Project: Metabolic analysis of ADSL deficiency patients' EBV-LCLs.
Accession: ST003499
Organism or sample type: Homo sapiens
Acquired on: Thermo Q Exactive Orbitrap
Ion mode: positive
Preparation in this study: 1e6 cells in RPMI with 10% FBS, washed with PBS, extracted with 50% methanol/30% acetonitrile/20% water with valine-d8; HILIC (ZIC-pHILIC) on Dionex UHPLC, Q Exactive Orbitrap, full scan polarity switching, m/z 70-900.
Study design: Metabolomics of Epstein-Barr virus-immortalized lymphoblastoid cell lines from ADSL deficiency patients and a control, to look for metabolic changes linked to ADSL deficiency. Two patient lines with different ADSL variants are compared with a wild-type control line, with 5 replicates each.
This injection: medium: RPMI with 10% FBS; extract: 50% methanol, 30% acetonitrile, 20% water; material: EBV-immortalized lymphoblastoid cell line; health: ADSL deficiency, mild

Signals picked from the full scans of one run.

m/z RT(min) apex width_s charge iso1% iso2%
212.109 17.40 8.6e4 105 - - -
316.188 17.40 7.2e4 96 - - -
115.095 17.42 9.4e4 296 - - -
167.082 17.42 8.8e4 23 - - -
236.113 17.44 1.5e5 135 - - -
621.444 17.44 1.2e5 19 - - -
212.063 17.44 9.2e4 29 - - -
157.028 17.46 2.3e5 275 - - -
143.040 17.46 2.3e5 111 - - -
98.984 17.48 4.0e5 11 - - -
226.144 17.48 7.8e4 38 - - -
205.086 17.48 7.7e4 247 - - -
151.112 17.48 7.4e4 61 - - -
215.023 17.50 1.1e5 357 - - -
140.071 17.54 9.5e4 46 - - -
241.144 17.54 8.4e4 29 - - -
269.111 17.54 8.1e4 118 - - -
248.170 17.57 7.8e4 25 - - -
254.183 17.63 8.0e4 24 - - -
710.364 17.65 9.3e4 10 - - -
621.192 17.71 8.0e4 10 - - -
250.988 17.71 7.8e4 19 - - -
167.082 17.76 7.2e4 24 - - -
98.984 17.78 4.0e5 10 - - -
226.068 17.82 1.5e5 118 - - -
98.984 17.86 3.7e5 5 - - -
179.010 17.93 1.0e5 28 - - -
152.128 17.93 9.3e4 98 - - -
231.084 17.93 7.3e4 49 - - -
106.972 17.95 7.3e5 8 - - -
96.957 17.95 1.8e5 39 - - -
177.976 17.97 9.3e4 29 - - -
137.984 17.99 5.2e5 54 - - -
142.948 17.99 3.7e5 30 - - -
183.975 17.99 8.8e4 11 - - -
215.125 18.01 5.7e5 34 - - -
136.950 18.01 3.3e5 30 - - -
120.972 18.01 1.3e5 30 - - -
117.139 18.01 9.8e4 38 - - -
203.956 18.03 4.3e5 29 - - -
140.971 18.03 3.3e5 26 - - -
273.167 18.03 2.7e5 37 - - -
256.059 18.03 2.2e5 19 - - -
199.094 18.03 8.4e4 24 - - -
128.961 18.05 2.8e5 19 - - -
128.944 18.05 2.1e5 10 - - -
140.068 18.05 1.9e5 27 - - -
168.938 18.05 1.8e5 11 - - -
180.964 18.05 1.6e5 25 - - -
128.933 18.05 9.8e4 8 - - -
301.141 18.05 8.9e4 10 - - -
167.079 18.05 8.8e4 21 - - -
811.801 18.05 8.4e4 11 - - -
215.089 18.05 7.1e4 24 - - -
268.893 18.07 5.5e5 24 - - -
162.929 18.07 3.6e5 29 - - -
98.984 18.07 3.2e5 18 - - -
186.944 18.07 2.6e5 23 - - -
173.078 18.07 2.6e5 32 - - -
310.207 18.07 1.9e5 28 - - -
226.937 18.07 1.8e5 21 - - -
758.820 18.07 1.2e5 9 - - -
171.099 18.07 1.2e5 20 - - -
782.774 18.07 1.1e5 11 - - -
842.802 18.07 1.1e5 8 - - -
296.051 18.07 1.1e5 14 - - -
201.110 18.07 9.9e4 30 - - -
350.230 18.07 9.4e4 16 - - -
804.755 18.07 8.4e4 5 - - -
259.152 18.07 7.9e4 21 - - -
352.876 18.07 7.9e4 21 - - -
212.033 18.09 7.8e5 16 1 5 -
592.828 18.09 3.7e5 13 - - -
185.115 18.09 3.5e5 18 - - -
308.886 18.09 3.1e5 20 - - -
348.990 18.09 3.1e5 30 - - -
229.141 18.09 1.7e5 28 - - -
152.948 18.09 1.6e5 23 - - -
253.059 18.09 1.5e5 15 - - -
266.897 18.09 1.2e5 15 - - -
546.794 18.09 1.1e5 11 - - -
685.828 18.09 1.0e5 10 - - -
312.907 18.09 9.8e4 16 - - -
634.851 18.09 9.8e4 10 - - -
381.877 18.09 9.3e4 4 - - -
674.838 18.09 7.9e4 8 - - -
208.001 18.09 7.5e4 11 - - -
169.980 18.11 6.9e5 18 - - -
104.008 18.11 3.7e5 18 - - -
350.987 18.11 2.5e5 35 - - -
822.793 18.11 2.0e5 13 - - -
862.812 18.11 1.8e5 11 - - -
414.850 18.11 1.6e5 18 - - -
227.125 18.11 1.5e5 19 - - -
592.803 18.11 1.5e5 13 - - -
643.837 18.11 1.4e5 8 - - -
257.136 18.11 9.6e4 39 - - -
142.967 18.11 8.9e4 11 - - -
442.901 18.13 8.5e5 14 1 9 -
358.893 18.13 8.3e5 14 - - -
